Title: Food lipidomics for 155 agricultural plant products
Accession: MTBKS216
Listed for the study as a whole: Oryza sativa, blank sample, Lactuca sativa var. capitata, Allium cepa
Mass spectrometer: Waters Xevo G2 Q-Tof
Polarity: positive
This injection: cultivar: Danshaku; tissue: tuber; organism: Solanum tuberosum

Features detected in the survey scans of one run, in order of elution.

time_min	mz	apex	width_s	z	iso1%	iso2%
6.80	715.509	3.0e2	4	-	-	-
6.80	942.789	2.7e2	3	-	-	-
6.80	893.689	4.6e2	1	-	-	-
6.80	712.507	3.1e2	2	-	-	-
6.80	915.803	2.8e2	2	-	-	-
6.81	690.515	5.2e2	1	1	40	-
6.81	151.125	4.2e2	4	-	-	-
6.81	956.818	5.8e2	2	-	-	-
6.81	780.548	3.7e2	2	-	-	-
6.81	870.702	3.3e2	4	-	-	-
6.81	928.797	8.0e2	6	1	74	-
6.81	907.686	5.7e2	1	-	-	-
6.81	183.153	4.7e2	3	-	-	-
6.81	758.589	4.5e2	1	-	-	-
6.81	759.572	2.5e2	2	-	-	-
6.81	956.784	2.5e2	2	-	-	-
6.82	907.650	4.2e2	3	-	-	-
6.82	125.110	3.3e2	2	-	-	-
6.82	782.573	3.0e2	3	-	-	-
6.82	155.120	2.4e2	2	-	-	-
6.82	419.321	3.4e2	1	-	-	-
6.82	170.156	3.4e2	4	-	-	-
6.82	457.359	3.1e2	2	-	-	-
6.83	457.351	5.0e2	3	-	-	-
6.83	893.720	4.1e2	3	-	-	-
6.83	889.760	3.9e2	2	-	-	-
6.83	199.168	3.7e2	1	-	-	-
6.83	860.731	2.5e2	2	-	-	-
6.83	957.790	3.4e2	2	-	-	-
6.83	1034.834	2.3e2	5	-	-	-
6.84	856.688	3.7e2	2	-	-	-
6.84	930.792	2.7e2	3	-	-	-
6.84	956.767	2.2e2	2	-	-	-
6.84	928.771	6.3e2	3	-	-	-
6.84	870.685	6.0e2	2	-	-	-
6.84	392.285	3.8e2	5	-	-	-
6.84	209.084	3.1e2	3	-	-	-
6.84	672.631	3.1e2	1	-	-	-
6.84	714.507	5.4e2	3	-	-	-
6.85	427.378	5.6e2	6	-	-	-
6.85	900.767	2.8e2	2	-	-	-
6.85	396.372	2.7e2	4	-	-	-
6.85	151.127	5.3e2	2	-	-	-
6.85	758.571	3.9e2	2	-	-	-
6.85	251.125	3.8e2	3	-	-	-
6.85	129.108	2.8e2	2	-	-	-
6.85	907.689	2.3e2	2	-	-	-
6.86	279.094	5.5e2	2	-	-	-
6.86	758.555	4.9e2	3	-	-	-
6.86	139.126	3.2e2	3	-	-	-
6.86	914.773	2.7e2	3	-	-	-
6.86	165.138	3.3e2	2	-	-	-
6.86	141.091	3.0e2	1	-	-	-
6.87	908.263	4.0e2	4	-	-	-
6.87	910.254	3.3e2	2	-	-	-
6.87	714.495	3.9e2	3	-	-	-
6.87	284.227	2.9e2	1	-	-	-
6.87	786.600	2.2e2	4	-	-	-
6.87	712.487	3.3e2	3	-	-	-
6.87	908.282	3.0e2	2	-	-	-
6.88	450.370	4.2e2	1	-	-	-
6.88	167.038	4.6e2	3	-	-	-
6.88	207.163	3.5e2	5	-	-	-
6.89	1464.991	3.7e2	3	-	-	-
6.89	695.469	2.2e2	4	-	-	-
6.89	125.109	3.5e2	4	-	-	-
6.89	450.355	2.7e2	1	-	-	-
6.90	169.133	8.2e2	3	-	-	-
6.90	128.103	4.6e2	1	-	-	-
6.90	142.128	2.7e2	3	-	-	-
6.91	183.149	4.2e2	1	-	-	-
6.91	279.165	4.0e2	3	-	-	-
6.91	139.123	3.2e2	4	-	-	-
6.91	128.114	2.3e2	2	-	-	-
6.92	149.024	7.5e2	4	-	-	-
6.92	856.655	3.1e2	1	-	-	-
6.92	171.150	8.0e2	2	-	-	-
6.92	338.345	4.8e2	5	-	-	-
6.93	712.502	4.3e2	3	-	-	-
6.93	943.766	3.5e2	2	-	-	-
6.93	183.145	3.4e2	2	-	-	-
6.93	719.469	2.7e2	1	-	-	-
6.93	167.036	5.2e2	4	-	-	-
6.93	714.514	4.5e2	4	1	68	-
6.94	155.118	3.6e2	8	-	-	-
6.94	690.517	3.7e2	7	-	-	-
6.94	155.125	2.5e2	1	-	-	-
6.95	128.109	5.3e2	4	-	-	-
6.95	279.156	3.8e2	2	-	-	-
6.95	199.173	3.1e2	3	-	-	-
6.95	428.390	2.9e2	2	-	-	-
6.95	142.124	2.7e2	1	-	-	-
6.95	782.561	4.1e2	1	-	-	-
6.95	165.137	2.2e2	3	-	-	-
6.96	1465.982	3.3e2	1	-	-	-
6.96	695.458	3.3e2	2	-	-	-
6.96	712.479	2.2e2	1	-	-	-
6.97	759.567	5.8e2	2	-	-	-
6.97	891.710	6.1e2	3	-	-	-
6.97	207.159	4.1e2	3	-	-	-
6.97	195.123	2.4e2	3	-	-	-
6.97	758.597	2.3e2	2	-	-	-
6.98	1467.996	6.7e2	2	-	-	-
6.98	170.149	2.6e2	1	-	-	-
6.98	754.721	2.2e2	2	-	-	-
6.98	847.282	7.5e2	3	-	-	-
6.98	849.271	4.0e2	2	-	-	-
6.99	151.119	3.9e2	2	-	-	-
6.99	928.796	3.0e2	3	-	-	-
7.00	279.157	3.8e2	2	-	-	-
7.00	928.837	2.7e2	2	-	-	-
7.00	170.127	7.5e2	2	-	-	-
7.00	877.724	5.0e2	3	1	46	-
7.00	338.343	4.1e2	2	-	-	-
7.00	759.578	3.6e2	3	-	-	-
7.01	714.522	4.4e2	3	-	-	-
7.01	190.959	8.2e2	9	-	-	-
7.01	848.292	5.5e2	5	1	62	-
7.01	155.107	2.8e2	2	-	-	-
7.01	943.729	2.3e2	3	-	-	-
7.01	942.786	2.2e2	2	-	-	-
7.01	917.713	3.0e2	1	-	-	-
7.02	893.732	4.1e2	1	-	-	-
7.02	892.719	2.9e2	1	-	-	-
7.02	716.518	3.1e2	3	-	-	-
7.03	427.377	4.2e2	4	-	-	-
7.03	111.095	2.7e2	2	-	-	-
7.03	198.164	2.5e2	3	-	-	-
7.03	1469.024	2.5e2	2	-	-	-
7.03	301.217	6.4e2	3	-	-	-
7.03	901.754	4.2e2	3	-	-	-
7.03	235.167	2.7e2	2	-	-	-
7.03	142.121	2.7e2	1	-	-	-
7.03	780.546	2.2e2	2	-	-	-
7.04	756.566	2.2e2	3	-	-	-
7.04	690.507	7.1e2	4	-	-	-
7.04	397.373	3.5e2	4	-	-	-
7.04	906.714	3.1e2	2	-	-	-
7.04	114.093	2.7e2	4	-	-	-
7.04	137.104	2.3e2	1	-	-	-
7.04	906.754	2.3e2	2	-	-	-
7.05	155.121	3.6e2	2	-	-	-
7.05	171.139	2.6e2	3	-	-	-
7.06	169.138	7.5e2	3	-	-	-
7.06	905.735	3.8e2	6	-	-	-
7.07	906.748	3.9e2	3	-	-	-
7.07	786.601	2.6e2	3	-	-	-
7.07	128.113	2.3e2	2	-	-	-
7.07	171.154	5.9e2	2	-	-	-
7.07	129.104	5.8e2	5	-	-	-
7.07	895.736	3.8e2	4	-	-	-
7.07	714.513	3.8e2	2	-	-	-
7.08	782.584	3.1e2	3	-	-	-
7.08	886.732	3.0e2	2	-	-	-
7.08	111.095	2.4e2	2	-	-	-
7.08	209.083	2.2e2	2	-	-	-
7.08	714.491	5.1e2	1	-	-	-
7.08	151.125	4.2e2	3	-	-	-
7.08	338.344	3.0e2	3	-	-	-
7.08	301.211	2.7e2	3	-	-	-
7.08	870.711	2.2e2	2	-	-	-
7.09	397.388	5.0e2	1	-	-	-
7.09	392.289	4.2e2	2	-	-	-
7.09	916.803	3.3e2	3	-	-	-
7.09	398.390	2.4e2	1	-	-	-
7.09	847.307	4.4e2	1	-	-	-
7.09	931.822	4.3e2	2	-	-	-
7.09	207.163	2.4e2	2	-	-	-
7.10	167.035	4.2e2	2	-	-	-
7.10	865.705	4.0e2	5	-	-	-
7.10	188.961	7.3e2	6	-	-	-
7.10	1467.980	4.7e2	1	-	-	-
7.10	902.764	2.7e2	1	-	-	-
7.10	155.113	4.6e2	4	-	-	-
7.10	688.489	2.7e2	3	-	-	-
7.10	241.201	2.2e2	3	-	-	-
7.11	812.655	4.0e2	3	-	-	-
7.11	156.139	3.3e2	2	-	-	-
7.11	854.693	2.8e2	2	-	-	-
7.12	279.160	4.3e2	2	-	-	-
7.12	167.039	4.7e2	1	-	-	-
7.12	931.842	3.5e2	2	-	-	-
7.12	155.121	3.2e2	2	-	-	-
7.12	209.083	3.0e2	2	-	-	-
7.12	392.294	2.9e2	4	-	-	-
7.12	125.108	2.7e2	4	-	-	-
7.12	813.666	2.3e2	3	-	-	-
7.13	149.933	6.9e2	8	-	-	-
7.13	147.934	6.7e2	1	-	-	-
7.13	171.134	3.2e2	1	-	-	-
7.14	338.349	2.9e2	4	-	-	-
7.15	171.150	6.4e2	6	-	-	-
7.15	808.687	2.2e2	2	-	-	-
7.16	1021.822	4.0e2	5	-	-	-
7.16	251.184	2.2e2	4	-	-	-
7.16	946.774	4.3e2	6	-	-	-
7.16	128.110	3.4e2	7	-	-	-
7.17	946.755	4.4e2	5	-	-	-
7.17	978.779	2.7e2	3	-	-	-
7.17	912.636	2.5e2	4	-	-	-
7.18	960.787	6.6e2	4	-	-	-
7.18	1020.822	5.7e2	6	-	-	-
7.18	142.124	3.1e2	6	-	-	-
7.18	695.466	2.6e2	7	-	-	-
7.19	935.769	4.0e2	4	-	-	-
7.19	920.736	2.8e2	6	-	-	-
7.20	905.745	6.2e2	3	-	-	-
7.20	128.107	5.2e2	2	-	-	-
7.20	155.122	2.2e2	3	-	-	-
7.21	517.288	4.1e2	3	-	-	-
7.22	171.128	5.0e2	4	-	-	-
7.23	920.756	8.0e2	4	-	-	-
7.23	712.481	5.3e2	4	-	-	-
7.23	301.219	5.1e2	7	-	-	-
7.24	338.342	3.6e2	8	-	-	-
7.24	199.179	2.8e2	7	-	-	-
7.24	181.131	2.6e2	2	-	-	-
7.24	935.755	4.5e2	3	-	-	-
7.24	715.530	3.1e2	2	-	-	-
7.25	170.128	5.8e2	2	-	-	-
7.25	906.754	5.1e2	3	-	-	-
7.25	209.073	2.4e2	2	-	-	-
7.25	853.712	8.3e2	3	1	40	-
7.25	137.109	2.6e2	3	-	-	-
7.26	188.960	7.6e2	4	-	-	-
7.26	151.130	3.3e2	2	-	-	-
7.26	207.165	2.7e2	4	-	-	-
7.26	575.506	2.3e2	3	-	-	-
7.26	114.094	2.2e2	4	-	-	-
7.26	916.781	7.7e2	2	-	-	-
7.26	392.291	5.5e2	2	-	-	-
7.26	714.494	4.6e2	3	-	-	-
7.26	922.789	2.6e2	3	-	-	-
7.26	950.761	2.4e2	3	-	-	-
7.27	419.316	6.6e2	2	-	-	-
7.27	942.814	5.2e2	3	-	-	-
7.27	882.731	4.7e2	2	-	-	-
7.27	882.766	2.5e2	5	-	-	-
7.27	995.795	2.2e2	2	-	-	-
7.28	852.693	5.0e2	1	-	-	-
7.28	183.155	4.6e2	3	-	-	-
7.28	916.817	3.4e2	1	-	-	-
7.28	129.105	2.3e2	4	-	-	-
7.28	994.816	4.6e2	2	-	-	-
7.28	906.730	3.7e2	2	-	-	-
7.28	949.774	2.3e2	2	-	-	-
7.29	167.033	4.7e2	2	-	-	-
7.29	338.337	3.7e2	2	-	-	-
7.29	902.783	2.9e2	4	-	-	-
7.29	982.248	6.5e2	1	-	-	-
7.29	919.700	6.1e2	2	-	-	-
7.29	151.125	5.1e2	2	-	-	-
7.29	983.264	2.9e2	2	1	45	-
7.29	712.483	2.8e2	3	-	-	-
7.29	881.745	2.5e2	3	-	-	-
7.29	142.122	2.2e2	3	-	-	-
7.30	881.729	6.7e2	4	-	-	-
7.30	981.284	5.3e2	3	1	74	-
7.30	890.736	3.3e2	2	-	-	-
7.30	895.773	3.3e2	2	-	-	-
7.30	956.832	5.3e2	2	-	-	-
7.30	868.734	5.1e2	3	-	-	-
7.30	956.815	4.6e2	2	-	-	-
7.30	842.718	4.2e2	3	-	-	-
7.30	170.158	3.8e2	2	-	-	-
7.30	688.494	2.8e2	3	-	-	-
7.30	142.126	2.7e2	6	-	-	-
7.30	111.093	2.7e2	2	-	-	-
7.31	279.160	5.4e2	4	-	-	-
7.31	153.139	3.0e2	3	-	-	-
7.32	909.740	2.6e2	3	-	-	-
7.32	868.760	2.9e2	3	-	-	-
7.32	716.526	2.3e2	4	-	-	-
7.33	129.102	4.1e2	2	-	-	-
7.33	156.146	3.8e2	2	-	-	-
7.33	895.759	2.7e2	3	-	-	-
7.33	882.741	3.8e2	2	-	-	-
7.34	758.571	5.7e2	3	1	54	-
7.34	894.735	3.7e2	2	-	-	-
7.34	137.110	3.2e2	3	-	-	-
7.34	894.762	3.7e2	4	-	-	-
7.34	691.511	2.8e2	1	-	-	-
7.35	170.128	7.7e2	4	-	-	-
7.35	753.678	2.4e2	2	-	-	-
7.35	170.159	2.2e2	1	-	-	-
7.35	199.166	3.5e2	2	-	-	-
7.36	718.540	2.7e2	2	-	-	-
7.36	782.556	2.2e2	2	-	-	-
7.36	183.150	4.8e2	3	-	-	-
7.36	139.125	4.7e2	2	-	-	-
7.37	712.496	3.8e2	3	-	-	-
7.37	871.724	3.4e2	3	-	-	-
7.37	199.172	4.4e2	2	-	-	-
7.37	129.106	4.3e2	2	-	-	-
7.37	907.778	3.7e2	3	-	-	-
7.37	125.107	3.4e2	2	-	-	-
7.37	234.056	2.2e2	2	-	-	-
7.38	190.963	6.6e2	2	-	-	-
7.38	715.499	3.7e2	4	-	-	-
7.38	756.547	3.1e2	1	-	-	-
7.39	914.794	4.0e2	1	-	-	-
7.39	301.209	2.8e2	2	-	-	-
7.40	923.307	3.8e2	5	-	-	-
7.40	972.779	2.7e2	5	-	-	-
7.41	279.154	3.5e2	5	-	-	-
7.41	301.220	3.3e2	5	-	-	-
7.41	919.724	3.0e2	7	-	-	-
7.43	949.803	5.5e2	7	-	-	-
7.43	892.970	3.9e2	5	-	-	-
7.43	976.796	3.7e2	4	-	-	-
7.43	155.121	3.1e2	9	-	-	-
7.43	170.121	2.7e2	6	-	-	-
7.43	338.342	2.4e2	10	-	-	-
7.44	950.777	6.9e2	4	-	-	-
7.44	966.766	4.7e2	8	-	-	-
7.44	968.784	3.1e2	5	-	-	-
7.44	995.768	3.0e2	6	-	-	-
7.44	972.800	2.5e2	5	-	-	-
7.44	1024.820	2.4e2	5	-	-	-
7.46	980.796	8.2e2	5	1	72	-
7.46	948.784	7.5e2	6	-	-	-
7.46	714.504	5.0e2	12	-	-	-
7.48	151.122	4.6e2	5	-	-	-
7.48	995.814	3.4e2	7	-	-	-
7.48	153.136	2.5e2	6	-	-	-
7.49	142.123	4.6e2	3	-	-	-
7.49	147.930	4.1e2	7	-	-	-
7.49	740.675	3.3e2	5	-	-	-
7.51	985.827	6.7e2	4	-	-	-
7.51	897.779	4.8e2	2	-	-	-
7.51	859.678	3.2e2	6	-	-	-
7.51	207.160	3.0e2	3	-	-	-
7.52	183.146	4.9e2	10	-	-	-
7.52	170.138	4.3e2	9	-	-	-
7.52	129.105	4.0e2	4	-	-	-
7.52	125.108	3.6e2	2	-	-	-
7.52	167.037	3.0e2	7	-	-	-
7.52	695.446	2.5e2	5	-	-	-
7.52	759.571	2.3e2	3	-	-	-
7.53	896.793	5.7e2	7	-	-	-
7.53	970.800	3.0e2	4	-	-	-
7.53	767.693	2.4e2	5	-	-	-
7.53	758.591	2.2e2	2	-	-	-
7.53	338.349	5.6e2	3	-	-	-
7.53	758.558	5.4e2	3	-	-	-
7.53	149.022	4.8e2	6	-	-	-
7.53	958.785	4.0e2	1	-	-	-
7.53	782.562	3.1e2	2	-	-	-
7.54	183.150	3.5e2	2	-	-	-
7.54	965.828	2.6e2	4	-	-	-
7.54	795.705	2.2e2	1	-	-	-
7.54	996.827	3.1e2	3	1	76	-
7.55	918.756	5.2e2	2	-	-	-
7.55	847.675	4.0e2	1	-	-	-
7.55	142.125	2.9e2	5	-	-	-
7.55	857.734	2.7e2	3	-	-	-
7.55	167.033	4.9e2	2	-	-	-
7.55	392.297	2.9e2	2	-	-	-
7.55	959.794	7.2e2	1	-	-	-
7.55	912.760	3.8e2	2	-	-	-
7.55	114.090	2.8e2	4	-	-	-
7.56	227.201	3.3e2	2	-	-	-
7.56	910.772	5.2e2	1	-	-	-
7.56	844.743	4.6e2	1	-	-	-
7.56	918.797	3.3e2	3	-	-	-
7.56	908.788	2.8e2	1	-	-	-
7.57	139.124	4.0e2	1	-	-	-
7.57	898.799	2.5e2	2	-	-	-
7.57	128.108	4.5e2	5	-	-	-
7.58	870.756	7.5e2	2	-	-	-
7.58	129.101	2.6e2	3	-	-	-
7.58	156.139	2.2e2	7	-	-	-
7.58	766.678	5.0e2	2	-	-	-
7.58	844.724	4.2e2	1	-	-	-
7.58	714.518	3.3e2	2	-	-	-
7.59	149.023	6.7e2	8	-	-	-
7.59	151.130	2.9e2	2	-	-	-
7.59	338.340	4.1e2	3	-	-	-
7.59	754.674	3.5e2	3	-	-	-
7.60	766.684	5.2e2	4	1	62	-
7.60	695.472	3.6e2	1	-	-	-
7.60	933.747	3.4e2	2	-	-	-
7.61	758.565	4.1e2	10	-	-	-
7.61	784.572	2.8e2	2	-	-	-
7.61	690.520	2.9e2	4	-	-	-
7.61	207.165	2.8e2	4	-	-	-
7.61	149.930	7.3e2	4	-	-	-
7.61	714.500	3.9e2	2	1	61	-
7.61	985.809	3.2e2	2	-	-	-
7.62	427.380	4.0e2	2	-	-	-
7.62	279.159	3.2e2	5	-	-	-
7.62	912.793	3.2e2	4	-	-	-
7.62	755.687	2.6e2	4	-	-	-
7.62	985.855	2.4e2	2	-	-	-
7.62	758.592	3.8e2	2	-	-	-
7.63	427.372	5.4e2	8	-	-	-
7.63	850.706	4.8e2	4	-	-	-
7.63	392.282	4.4e2	6	-	-	-
7.63	924.775	4.1e2	1	-	-	-
7.63	129.104	3.3e2	3	-	-	-
